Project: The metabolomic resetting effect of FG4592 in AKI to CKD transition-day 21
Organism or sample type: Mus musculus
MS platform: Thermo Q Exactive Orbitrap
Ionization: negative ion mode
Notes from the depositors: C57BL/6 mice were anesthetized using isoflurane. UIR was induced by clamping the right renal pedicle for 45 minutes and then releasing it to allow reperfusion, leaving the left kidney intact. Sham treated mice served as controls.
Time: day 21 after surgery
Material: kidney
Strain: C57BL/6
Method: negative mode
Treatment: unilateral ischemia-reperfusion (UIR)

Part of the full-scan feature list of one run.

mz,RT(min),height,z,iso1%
129.018,5.77,1.6e5,-,-
179.047,5.77,7.8e4,-,-
202.995,5.77,4.1e4,-,-
132.044,5.77,3.7e4,-,-
248.096,5.77,3.6e4,-,-
595.143,5.77,3.2e4,-,-
277.976,5.79,5.0e5,1,9
246.038,5.79,7.1e4,-,-
357.110,5.79,7.0e4,-,-
377.109,5.79,5.8e4,-,-
292.032,5.79,5.4e4,-,-
148.039,5.79,5.1e4,-,-
783.851,5.79,4.1e4,2,64
308.009,5.79,3.7e4,-,-
445.148,5.80,5.4e5,1,23
218.996,5.80,1.5e5,-,-
308.078,5.80,1.2e5,-,-
428.590,5.80,8.9e4,-,-
232.028,5.80,6.2e4,-,-
563.153,5.80,6.0e4,-,-
180.033,5.80,5.0e4,-,-
858.187,5.80,4.1e4,-,-
396.189,5.80,4.0e4,-,-
194.923,5.80,4.0e4,-,-
275.056,5.80,3.4e4,-,-
541.173,5.81,2.8e5,1,18
288.937,5.81,3.9e4,-,-
266.090,5.83,6.1e5,1,12
329.085,5.83,5.8e5,1,9
279.996,5.83,3.1e5,1,8
366.015,5.83,2.0e5,1,17
349.012,5.83,1.9e5,1,12
350.051,5.83,1.4e5,1,14
393.002,5.83,1.3e5,1,20
82.953,5.83,9.3e4,-,-
540.176,5.83,6.5e4,-,-
258.044,5.83,4.4e4,-,-
84.950,5.83,4.1e4,-,-
138.055,5.84,2.7e5,1,8
222.026,5.84,2.7e5,1,8
296.114,5.84,2.1e5,1,29
424.084,5.84,1.2e5,-,-
284.089,5.84,1.0e5,-,-
188.092,5.84,4.0e4,-,-
849.175,5.84,3.5e4,-,-
253.072,5.84,3.3e4,-,-
87.007,5.85,4.4e5,-,-
233.012,5.85,2.6e5,1,9
130.050,5.85,2.1e5,-,-
396.127,5.85,2.0e5,1,13
590.047,5.85,9.8e4,1,33
117.018,5.85,2.4e5,-,-
186.113,5.87,4.1e5,1,10
149.993,5.87,2.7e5,-,-
146.922,5.87,7.5e4,-,-
421.184,5.87,2.9e4,-,-
137.023,5.88,2.5e5,-,-
554.141,5.88,7.1e4,1,31
307.124,5.88,4.8e4,-,-
129.054,5.89,3.0e5,-,-
260.150,5.90,2.1e5,1,18
249.007,5.90,1.5e5,1,10
426.869,5.90,9.8e4,-,-
117.054,5.90,7.5e4,-,-
451.860,5.90,4.5e4,-,-
646.908,5.92,6.7e5,1,20
286.974,5.92,5.8e5,1,9
652.899,5.92,4.2e5,1,17
422.876,5.92,2.7e5,1,15
405.873,5.92,2.1e5,1,20
360.924,5.92,1.8e5,-,-
406.912,5.92,1.7e5,1,12
358.927,5.92,1.5e5,-,-
389.940,5.92,1.3e5,-,-
175.024,5.92,8.3e4,-,-
324.927,5.92,5.3e4,-,-
221.093,5.92,5.1e4,-,-
195.040,5.92,5.0e4,-,-
324.931,5.92,4.8e4,-,-
290.968,5.92,4.7e4,-,-
324.967,5.92,4.4e4,-,-
449.863,5.92,4.0e4,-,-
392.935,5.92,4.0e4,-,-
278.115,5.92,3.1e4,-,-
385.946,5.92,4.9e5,1,11
220.061,5.92,2.4e5,1,16
408.909,5.92,2.0e5,1,12
362.921,5.92,7.5e4,-,-
249.063,5.92,6.9e4,-,-
409.867,5.92,6.7e4,-,-
239.997,5.92,6.2e4,-,-
498.913,5.92,5.2e4,-,-
390.937,5.92,4.3e4,-,-
776.122,5.92,3.8e4,-,-
210.077,5.92,3.7e4,-,-
656.892,5.92,3.6e4,-,-
496.916,5.93,5.7e4,-,-
202.017,5.94,2.0e5,-,-
156.936,5.94,5.4e4,-,-
194.909,5.94,5.2e4,-,-
